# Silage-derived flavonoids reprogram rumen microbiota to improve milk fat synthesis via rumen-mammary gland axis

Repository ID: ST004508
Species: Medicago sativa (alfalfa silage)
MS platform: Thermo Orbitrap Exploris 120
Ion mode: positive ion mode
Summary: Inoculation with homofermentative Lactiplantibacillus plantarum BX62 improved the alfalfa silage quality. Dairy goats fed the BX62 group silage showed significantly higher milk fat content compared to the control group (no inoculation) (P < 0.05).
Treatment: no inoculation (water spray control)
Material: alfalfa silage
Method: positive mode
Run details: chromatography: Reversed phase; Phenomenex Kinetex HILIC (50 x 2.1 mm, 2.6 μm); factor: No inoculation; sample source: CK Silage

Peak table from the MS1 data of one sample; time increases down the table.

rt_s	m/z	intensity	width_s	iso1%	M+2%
319	654.5150	6.2e6	3	38	-
319	132.1018	1.9e6	10	-	-
319	682.5485	1.9e6	3	39	-
319	487.3776	3.5e6	4	36	-
319	96.8423	2.6e6	3	-	-
319	659.4691	2.4e6	3	38	-
319	637.4887	2.2e6	3	48	-
320	77.4828	3.2e6	2	-	-
320	77.5943	1.4e6	2	-	-
320	992.7459	1.4e6	2	-	-
320	709.3384	7.1e6	3	42	-
320	610.4882	6.7e6	2	29	-
320	79.0211	5.8e6	17	-	-
320	801.4214	5.4e6	3	41	-
320	615.4435	3.7e6	3	37	-
320	785.4274	2.7e6	5	47	-
320	932.5249	1.3e6	6	-	-
320	677.3693	1.3e6	1	-	-
320	73.9226	1.2e6	3	-	-
320	508.4569	1.0e7	3	30	-
320	463.3991	9.5e6	3	33	-
320	485.3811	8.6e6	3	28	-
320	577.2810	5.3e6	2	40	-
320	256.2634	4.2e6	2	-	-
320	585.4293	4.1e6	9	38	-
320	845.4849	4.0e6	3	52	-
320	533.2545	3.4e6	3	44	-
320	356.3160	3.3e6	3	26	-
320	411.3260	2.7e6	3	32	-
320	379.3207	2.6e6	5	-	-
320	280.2635	2.6e6	1	-	-
320	638.5196	2.5e6	3	41	-
320	609.2707	2.4e6	3	-	-
320	919.5572	2.2e6	3	64	-
320	777.5067	2.1e6	4	52	-
320	506.4416	2.1e6	3	-	-
320	393.2997	2.1e6	2	-	-
320	763.4051	2.0e6	3	69	-
320	721.3962	1.8e6	3	44	-
320	585.4861	1.7e6	5	-	-
320	535.2172	1.4e6	2	-	-
320	863.4947	1.2e6	3	75	-
320	627.4385	1.2e6	1	-	-
321	573.4878	7.7e6	17	46	-
321	307.2631	7.2e6	2	23	-
321	413.3413	7.1e6	3	29	-
321	711.4955	7.1e6	20	46	-
321	577.5191	6.7e6	16	37	-
321	425.3416	6.6e6	2	32	-
321	631.3281	6.3e6	3	43	-
321	580.4724	5.7e6	3	43	-
321	116.0704	4.6e6	10	-	-
321	301.0705	4.4e6	3	-	-
321	584.4207	4.4e6	4	-	-
321	556.4726	4.3e6	2	51	-
321	439.3573	3.6e6	3	29	-
321	435.3470	3.5e6	3	23	-
321	715.5269	3.4e6	17	51	22
321	144.1017	3.2e6	4	-	-
321	354.3364	3.1e6	2	-	-
321	885.4792	3.0e6	6	66	-
321	338.3415	3.0e6	4	-	-
321	713.5101	2.9e6	19	-	-
321	607.2556	2.9e6	3	51	-
321	599.4102	2.8e6	6	55	-
321	601.5180	2.7e6	16	41	-
321	596.4675	2.5e6	3	-	-
321	376.2839	2.4e6	2	36	-
321	449.3621	2.3e6	3	-	-
321	573.4510	2.2e6	4	34	-
321	777.5763	2.1e6	7	54	-
321	271.0599	2.1e6	3	-	-
321	565.4040	2.0e6	5	-	-
321	603.4984	2.0e6	3	46	-
321	948.7184	1.9e6	3	54	-
321	617.4203	1.9e6	4	34	-
321	128.1432	1.8e6	10	-	-
321	443.3509	1.8e6	2	-	-
321	181.1221	1.7e6	4	-	-
321	572.4702	1.6e6	3	-	-
321	393.3512	1.6e6	2	-	-
321	728.5221	1.6e6	4	-	-
321	74.0964	1.5e6	10	-	-
321	717.3613	1.5e6	1	-	-
321	759.5715	1.5e6	4	-	-
321	287.0545	1.5e6	4	-	-
321	549.4874	1.3e6	14	-	-
321	745.5012	1.3e6	17	-	-
321	795.5910	1.3e6	4	70	-
321	793.5760	1.3e6	4	63	-
321	709.4799	7.7e6	17	46	-
321	389.3415	7.6e6	3	25	-
321	685.4799	6.8e6	16	39	-
321	141.1021	5.8e6	10	-	-
321	779.5218	5.1e6	5	48	20
321	681.2130	4.6e6	3	-	-
321	549.2518	4.6e6	3	35	-
321	735.4117	4.5e6	3	46	-
321	732.5532	4.4e6	4	42	24
321	603.5344	4.4e6	15	36	-
321	599.5031	4.4e6	17	-	-
321	354.3002	4.0e6	3	29	-
321	569.4927	4.0e6	3	40	-
321	747.6071	3.8e6	5	70	26
321	605.5146	3.8e6	3	47	-
321	503.4098	3.7e6	3	34	-
321	587.5036	3.5e6	3	43	-
321	597.4869	3.5e6	20	-	-
321	765.5060	3.4e6	3	47	-
321	730.5375	3.3e6	4	49	-
321	783.5511	3.2e6	5	-	-
321	371.2903	3.0e6	3	-	-
321	305.2472	2.9e6	3	-	-
321	519.4040	2.9e6	3	45	-
321	618.5093	2.7e6	3	-	-
321	404.3519	2.6e6	3	-	-
321	992.7674	2.5e6	2	74	-
321	741.5038	2.4e6	3	36	-
321	601.4244	2.3e6	5	55	-
321	543.4422	2.3e6	3	-	-
321	423.3622	2.3e6	4	41	-
321	931.5209	2.1e6	6	-	-
321	811.5851	2.0e6	4	60	-
321	714.6392	2.0e6	1	-	-
321	754.5387	1.9e6	4	-	-
321	740.5218	1.8e6	4	-	-
321	683.4641	1.6e6	5	-	-
321	571.4721	1.6e6	3	-	-
321	758.5686	1.5e6	4	-	-
321	276.2039	1.4e6	3	-	-
321	339.3257	1.4e6	3	-	-
321	889.5079	1.4e6	4	-	-
321	397.3465	1.4e6	3	-	-
321	760.5804	1.4e6	5	-	-
321	970.7828	7.9e6	3	59	-
321	619.3279	7.8e6	3	47	12
321	555.4403	5.5e6	3	42	-
321	571.4372	4.1e6	8	36	-
321	566.4618	3.4e6	3	39	-
321	968.7667	3.3e6	2	50	-
321	994.7830	3.2e6	2	57	-
321	589.5191	3.1e6	3	42	-
321	325.3213	2.6e6	2	-	-
321	553.4985	2.4e6	3	-	-
321	904.6932	2.3e6	3	59	-
321	761.5854	2.1e6	4	48	-
321	998.8128	2.0e6	3	63	-
321	847.4979	1.7e6	3	47	-
321	565.4633	1.5e6	3	-	-
321	765.6163	1.5e6	5	77	-
321	474.3797	1.4e6	2	-	-
321	769.5376	1.4e6	4	-	-
321	481.4044	1.3e6	3	-	-
321	621.5081	1.3e6	4	-	-
321	583.4715	1.3e6	3	-	-
321	367.3202	1.3e6	2	-	-
322	464.4309	9.2e6	3	28	-
322	328.2846	7.7e6	3	23	-
322	409.3464	6.9e6	3	34	-
322	436.3995	6.3e6	3	26	-
322	405.3365	6.1e6	3	30	-
322	277.2160	5.6e6	3	21	-
322	593.5978	4.4e6	2	44	-
322	441.3549	3.9e6	3	30	-
322	679.3487	3.8e6	4	-	-
322	96.9539	3.4e6	3	-	-
322	607.5292	3.1e6	3	43	-
322	594.5084	3.0e6	3	37	-
322	691.3492	3.0e6	3	48	-
322	461.3622	2.8e6	4	-	-
322	571.5088	2.6e6	3	-	-
322	291.1952	2.4e6	3	-	-
322	996.7970	2.2e6	2	48	-
322	477.4106	2.2e6	3	-	-
322	295.2264	2.1e6	3	-	-
322	291.2678	2.0e6	3	-	-
322	462.4152	1.9e6	2	-	-
322	436.3418	1.8e6	2	-	-
322	782.5710	1.8e6	3	-	-
322	381.3362	1.7e6	2	-	-
322	279.2316	1.7e6	3	-	-
322	541.4257	1.6e6	3	54	-
322	472.4145	1.5e6	3	-	-
322	443.3263	1.4e6	2	-	-
322	601.4826	1.4e6	4	-	-
322	459.2891	1.3e6	2	-	-
322	471.3834	8.9e6	2	38	-
322	576.5068	7.9e6	15	-	-
322	275.2004	7.5e6	3	-	-
322	469.3678	5.2e6	3	30	-
322	711.3538	4.9e6	3	40	-
322	592.4947	4.7e6	3	32	-
322	347.2581	2.9e6	5	-	-
322	425.3778	2.4e6	3	28	-
322	525.4310	2.2e6	3	41	-
322	384.3472	2.1e6	2	-	-
322	311.2952	2.0e6	2	-	-
322	445.3672	1.9e6	4	-	-
322	547.2693	1.7e6	4	-	-
322	756.5557	1.6e6	7	69	-
